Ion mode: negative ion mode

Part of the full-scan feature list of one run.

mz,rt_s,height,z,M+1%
182.988,1053,7.7e1,-,-
925.223,1060,2.5e1,-,-
485.285,1060,1.9e1,-,-
360.970,1060,1.7e1,-,-
316.950,1061,8.9e1,-,-
490.908,1061,1.9e1,-,-
112.985,1062,2.5e2,-,-
248.960,1062,8.5e1,-,-
520.909,1062,7.6e1,-,-
452.922,1062,6.8e1,-,-
588.893,1062,6.2e1,-,-
384.937,1062,6.0e1,-,-
180.973,1062,3.5e1,-,-
724.861,1062,2.8e1,-,-
860.854,1062,1.9e1,-,-
157.013,1063,2.7e1,-,-
316.946,1064,7.6e1,-,-
129.974,1065,2.6e1,-,-
158.914,1065,2.6e1,-,-
457.791,1069,1.0e2,-,-
303.863,1071,4.2e1,-,-
103.921,1073,6.0e1,-,-
506.746,1073,1.7e1,-,-
508.722,1074,3.8e1,-,-
677.626,1074,3.7e1,-,-
190.878,1074,1.9e1,-,-
453.783,1075,8.3e1,-,-
263.866,1075,5.7e1,-,-
644.618,1075,4.9e1,-,-
673.633,1075,3.4e1,-,-
278.851,1075,1.9e1,-,-
146.938,1076,1.6e2,-,-
190.928,1076,1.4e2,-,-
102.949,1076,1.2e2,-,-
541.711,1076,7.5e1,-,-
262.859,1076,6.8e1,-,-
218.870,1076,5.4e1,-,-
568.695,1076,5.2e1,-,-
574.693,1076,4.9e1,-,-
455.785,1076,4.9e1,-,-
498.778,1076,4.7e1,-,-
671.615,1076,4.0e1,-,-
656.647,1076,3.6e1,-,-
659.640,1076,3.2e1,-,-
174.876,1076,2.1e1,-,-
793.520,1076,2.0e1,-,-
137.008,1076,1.8e1,-,-
352.854,1077,3.0e2,1,13
469.780,1077,1.4e2,-,-
615.709,1077,9.4e1,-,-
217.859,1077,7.2e1,-,-
537.714,1077,6.6e1,-,-
391.786,1077,5.1e1,-,-
683.620,1077,4.9e1,-,-
775.554,1077,4.2e1,-,-
395.785,1077,4.2e1,-,-
687.638,1077,4.1e1,-,-
174.879,1077,3.3e1,-,-
679.621,1077,3.1e1,-,-
467.789,1077,3.1e1,-,-
693.605,1077,3.0e1,-,-
145.931,1077,2.0e1,-,-
118.942,1077,2.0e1,-,-
570.712,1078,8.9e1,-,-
336.862,1078,6.8e1,-,-
350.860,1078,4.5e1,-,-
788.577,1078,2.1e1,-,-
846.489,1078,2.0e1,-,-
690.613,1078,1.8e1,-,-
687.620,1079,7.2e1,-,-
727.554,1079,3.0e1,-,-
686.582,1079,2.9e1,-,-
660.702,1079,2.8e1,-,-
874.470,1079,2.5e1,-,-
905.431,1079,1.8e1,-,-
613.597,1080,3.4e1,-,-
408.728,1080,3.2e1,-,-
376.751,1080,3.0e1,-,-
759.512,1080,2.8e1,-,-
187.888,1080,2.4e1,-,-
418.749,1082,5.3e1,-,-
642.610,1082,4.7e1,-,-
235.927,1082,4.7e1,-,-
539.672,1082,3.9e1,-,-
426.746,1082,3.5e1,-,-
707.543,1082,3.0e1,-,-
377.742,1082,2.8e1,-,-
140.901,1082,2.6e1,-,-
332.766,1082,2.4e1,-,-
419.747,1082,2.3e1,-,-
246.811,1082,1.9e1,-,-
335.758,1082,1.7e1,-,-
566.640,1083,6.8e1,-,-
422.747,1083,6.7e1,-,-
712.551,1083,5.3e1,-,-
146.897,1083,4.1e1,-,-
378.757,1083,3.1e1,-,-
148.901,1083,2.9e1,-,-
143.901,1083,2.5e1,-,-
686.603,1083,2.4e1,-,-
